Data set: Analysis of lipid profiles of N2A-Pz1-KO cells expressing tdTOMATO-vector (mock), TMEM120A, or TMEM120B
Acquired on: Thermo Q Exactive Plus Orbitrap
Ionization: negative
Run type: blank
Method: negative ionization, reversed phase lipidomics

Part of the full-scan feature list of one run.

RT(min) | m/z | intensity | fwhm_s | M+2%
19.54 | 649.9535 | 2.3e4 | 9 | -
19.54 | 267.1601 | 2.0e4 | 33 | -
19.54 | 301.0094 | 2.5e4 | 22 | -
19.54 | 467.3027 | 2.3e4 | 76 | -
19.54 | 544.9656 | 2.2e4 | 15 | -
19.55 | 253.1446 | 3.0e4 | 17 | -
19.55 | 491.8689 | 2.9e4 | 139 | -
19.55 | 227.1289 | 1.9e4 | 28 | -
19.55 | 378.9943 | 1.7e4 | 6 | -
19.56 | 373.2745 | 2.3e4 | 19 | -
19.56 | 235.9791 | 1.9e4 | 36 | -
19.56 | 403.0002 | 1.9e4 | 8 | -
19.56 | 258.0047 | 1.7e4 | 3 | -
19.56 | 210.0383 | 1.7e4 | 13 | -
19.57 | 243.1237 | 1.7e4 | 9 | -
19.58 | 470.0323 | 2.3e4 | 25 | -
19.58 | 263.9496 | 2.2e4 | 29 | -
19.58 | 503.2055 | 2.1e4 | 21 | -
19.59 | 345.9685 | 7.5e4 | 370 | -
19.59 | 239.1289 | 6.9e4 | 11 | -
19.59 | 239.9701 | 2.0e4 | 9 | -
19.59 | 508.9971 | 1.9e4 | 13 | -
19.60 | 493.8659 | 2.0e4 | 33 | -
19.60 | 293.0284 | 1.9e4 | 18 | -
19.60 | 412.3431 | 1.7e4 | 7 | -
19.60 | 469.2026 | 2.5e4 | 51 | -
19.60 | 510.2890 | 2.3e4 | 64 | -
19.60 | 213.0151 | 2.1e4 | 7 | -
19.60 | 233.0431 | 2.1e4 | 44 | -
19.60 | 317.8670 | 1.8e4 | 8 | -
19.61 | 541.3379 | 2.2e4 | 59 | -
19.61 | 343.9974 | 2.1e4 | 22 | -
19.61 | 281.9819 | 2.0e4 | 3 | -
19.61 | 651.0188 | 1.8e4 | 8 | -
19.61 | 368.0060 | 1.7e4 | 5 | -
19.61 | 241.0693 | 1.7e4 | 4 | -
19.62 | 258.9311 | 2.6e4 | 32 | -
19.62 | 387.0037 | 2.3e4 | 25 | -
19.62 | 239.9871 | 2.0e4 | 19 | -
19.62 | 257.1394 | 1.8e4 | 7 | -
